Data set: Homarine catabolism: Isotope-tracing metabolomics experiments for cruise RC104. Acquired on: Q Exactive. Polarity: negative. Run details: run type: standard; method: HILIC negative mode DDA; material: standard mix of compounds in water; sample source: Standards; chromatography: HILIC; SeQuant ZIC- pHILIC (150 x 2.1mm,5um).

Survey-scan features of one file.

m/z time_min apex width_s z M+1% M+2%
267.081 9.42 1.4e4 17 - - -
145.051 9.44 6.0e4 9 - - -
92.024 9.44 5.5e4 23 - - -
107.043 9.44 3.9e4 5 - - -
124.050 9.44 3.7e4 11 - - -
130.040 9.44 3.0e4 21 - - -
212.238 9.44 2.1e4 17 - - -
162.066 9.44 1.8e4 28 - - -
96.055 9.44 1.8e4 6 - - -
107.933 9.44 1.8e4 196 - - -
146.071 9.44 1.7e4 13 - - -
175.062 9.44 1.7e4 12 - - -
61.005 9.44 1.6e4 66 - - -
473.283 9.44 1.4e4 12 - - -
116.034 9.44 1.4e4 20 - - -
88.003 9.44 1.1e4 17 - - -
227.089 9.46 5.5e4 18 - - -
120.056 9.46 4.3e4 9 - - -
105.045 9.46 4.0e4 8 - - -
136.051 9.46 3.9e4 10 - - -
131.035 9.46 3.7e4 8 - - -
148.051 9.46 3.5e4 17 - - -
171.067 9.46 2.4e4 16 - - -
108.019 9.46 1.7e4 19 - - -
94.913 9.46 1.6e4 13 - - -
112.050 9.46 1.6e4 17 - - -
280.020 9.46 1.5e4 14 - - -
61.026 9.46 1.5e4 57 - - -
145.097 9.46 9.9e3 10 - - -
209.090 9.48 3.5e4 17 - - -
204.018 9.48 3.0e4 9 - - -
229.086 9.48 1.5e4 7 - - -
211.067 9.48 1.3e4 21 - - -
173.083 9.48 1.2e4 10 - - -
90.008 9.48 1.1e4 12 - - -
76.997 9.48 1.0e4 25 - - -
260.114 9.51 2.7e4 25 - - -
201.100 9.51 2.2e4 28 - - -
186.020 9.51 1.2e4 11 - - -
159.886 9.51 1.0e4 17 - - -
157.050 9.53 8.6e4 24 - - -
109.540 9.53 4.7e4 10 - - -
96.934 9.53 1.6e4 41 - - -
242.103 9.53 1.3e4 14 - - -
95.975 9.56 7.6e4 231 - - -
83.013 9.56 3.6e4 32 - - -
113.060 9.56 3.5e4 24 - - -
134.071 9.56 1.6e4 19 - - -
77.968 9.57 1.2e4 18 - - -
157.010 9.57 1.1e4 26 - - -
259.067 9.59 2.1e4 10 - - -
61.021 9.59 9.8e3 7 - - -
93.008 9.61 1.9e4 11 - - -
117.091 9.61 9.6e3 8 - - -
94.992 9.63 1.7e4 34 - - -
161.045 9.63 1.4e4 19 - - -
61.003 9.65 1.2e4 10 - - -
93.000 9.65 9.6e3 27 - - -
109.076 9.67 1.0e4 19 - - -
98.948 9.70 4.2e4 10 - - -
131.070 9.70 1.5e4 8 - - -
150.937 9.70 1.4e4 14 - - -
257.947 9.70 1.3e4 23 - - -
92.928 9.70 1.2e4 25 - - -
149.962 9.70 1.2e4 19 - - -
157.000 9.70 1.1e4 21 - - -
145.051 9.72 8.6e4 9 - - -
61.115 9.72 8.6e4 19 - - -
105.044 9.72 5.9e4 10 - - -
211.912 9.72 5.3e4 12 - - -
148.051 9.72 5.1e4 6 - - -
131.035 9.72 5.1e4 5 - - -
211.280 9.72 4.9e4 38 - - -
133.051 9.72 4.7e4 9 - - -
198.956 9.72 3.3e4 25 - - -
147.067 9.72 2.9e4 24 - - -
144.056 9.72 1.8e4 38 - - -
246.930 9.72 1.2e4 18 - - -
214.933 9.72 1.1e4 16 - - -
212.239 9.74 2.8e4 11 - - -
174.940 9.74 1.6e4 22 - - -
149.027 9.74 1.2e4 16 - - -
135.035 9.74 1.0e4 15 - - -
118.040 9.76 3.8e4 10 - - -
171.067 9.76 3.2e4 11 - - -
215.993 9.76 1.9e4 14 - - -
177.077 9.76 1.9e4 18 - - -
119.024 9.76 1.2e4 6 - - -
106.942 9.76 1.1e4 31 - - -
181.958 9.76 9.8e3 9 - - -
473.282 9.76 9.6e3 7 - - -
178.815 9.78 1.3e4 24 - - -
238.948 9.80 2.6e4 29 - - -
88.003 9.82 1.1e4 22 - - -
94.029 9.82 1.0e4 33 - - -
130.050 9.82 1.0e4 18 - - -
61.036 9.84 2.2e4 9 - - -
184.007 9.84 1.5e4 64 - - -
199.956 9.84 1.2e4 15 - - -
136.957 9.84 1.2e4 20 - - -
188.954 9.86 1.3e4 25 - - -
158.955 9.86 1.2e4 8 - - -
61.014 9.88 2.5e4 35 - - -
405.084 9.88 2.0e4 26 - - -
131.035 9.90 3.3e4 5 - - -
134.071 9.90 1.8e4 14 - - -
96.959 9.90 1.4e4 25 - - -
258.944 9.90 1.2e4 21 - - -
287.077 9.90 1.2e4 12 - - -
212.363 9.90 1.1e4 19 - - -
135.035 9.90 1.0e4 11 - - -
423.094 9.93 2.2e4 20 - - -
94.963 9.93 2.0e4 33 - - -
61.004 9.93 1.6e4 18 - - -
143.034 9.93 1.3e4 16 - - -
200.953 9.93 1.1e4 24 - - -
405.096 9.95 1.8e4 21 - - -
141.000 9.97 8.5e4 81 - - -
134.046 9.97 6.4e4 16 - - -
166.957 9.97 1.1e4 10 - - -
82.048 9.97 9.7e3 25 - - -
225.038 9.99 3.8e4 16 - - -
283.029 9.99 2.1e4 14 - - -
384.111 9.99 1.7e4 21 - - -
205.071 9.99 1.5e4 6 - - -
212.133 10.00 2.8e4 11 - - -
100.003 10.00 1.5e4 14 - - -
97.065 10.00 1.1e4 6 - - -
157.011 10.00 1.1e4 7 - - -
266.052 10.03 8.6e4 12 - - -
243.036 10.03 8.5e4 13 - - -
108.031 10.03 3.5e4 13 - - -
61.036 10.03 2.7e4 68 - - -
139.974 10.03 1.4e4 41 - - -
194.905 10.03 1.4e4 27 - - -
99.007 10.04 7.1e4 14 - - -
61.036 10.04 5.7e4 15 - - -
211.280 10.04 4.8e4 31 - - -
217.071 10.04 4.7e4 13 - - -
61.026 10.04 2.5e4 41 - - -
212.123 10.04 1.8e4 34 - - -
212.025 10.04 1.6e4 57 - - -
116.034 10.04 1.6e4 65 - - -
201.042 10.04 1.5e4 11 - - -
182.043 10.06 4.2e4 13 - - -
301.026 10.06 2.7e4 7 - - -
131.070 10.06 1.0e4 13 - - -
131.035 10.08 6.0e4 6 - - -
61.036 10.08 4.5e4 13 - - -
96.055 10.08 2.9e4 9 - - -
146.071 10.08 2.2e4 9 - - -
206.162 10.08 2.1e4 33 - - -
212.362 10.08 1.4e4 12 - - -
87.019 10.08 1.0e4 10 - - -
94.033 10.10 5.6e4 11 - - -
258.032 10.10 2.1e4 14 - - -
202.039 10.10 1.1e4 10 - - -
171.067 10.13 4.1e4 9 - - -
160.948 10.13 1.7e4 12 - - -
117.091 10.13 1.2e4 20 - - -
157.010 10.13 9.8e3 9 - - -
136.051 10.15 7.2e4 10 - - -
65.013 10.15 7.0e4 8 - - -
148.051 10.15 6.2e4 10 - - -
68.013 10.15 6.0e4 6 - - -
134.035 10.15 5.5e4 9 - - -
121.051 10.15 5.4e4 22 - - -
107.024 10.15 5.0e4 5 - - -
122.035 10.15 4.6e4 5 - - -
110.035 10.15 4.4e4 20 - - -
163.062 10.15 3.9e4 9 - - -
138.066 10.15 3.5e4 14 - - -
111.019 10.15 3.2e4 5 - - -
125.035 10.15 3.2e4 19 - - -
108.019 10.15 3.1e4 9 - - -
212.019 10.15 2.7e4 27 - - -
123.019 10.15 1.8e4 21 - - -
139.050 10.15 1.6e4 16 - - -
240.034 10.15 1.4e4 12 - - -
128.034 10.15 1.3e4 31 - - -
115.024 10.15 1.0e4 9 - - -
222.098 10.17 4.4e4 17 - - -
111.055 10.17 4.0e4 5 - - -
108.055 10.17 2.1e4 10 - - -
211.787 10.17 1.6e4 10 - - -
211.912 10.19 3.9e4 7 - - -
94.992 10.19 1.9e4 60 - - -
201.076 10.19 1.7e4 13 - - -
141.000 10.21 6.7e4 6 - - -
61.115 10.21 3.5e4 13 - - -
148.963 10.21 1.3e4 11 - - -
258.944 10.21 1.2e4 14 - - -
144.102 10.23 4.5e4 18 - - -
220.032 10.23 1.4e4 13 - - -
157.000 10.23 1.3e4 19 - - -
143.019 10.25 2.8e4 11 - - -
134.071 10.25 2.2e4 19 - - -
110.043 10.25 1.7e4 16 - - -
169.097 10.25 1.7e4 24 - - -
136.862 10.25 1.0e4 25 - - -
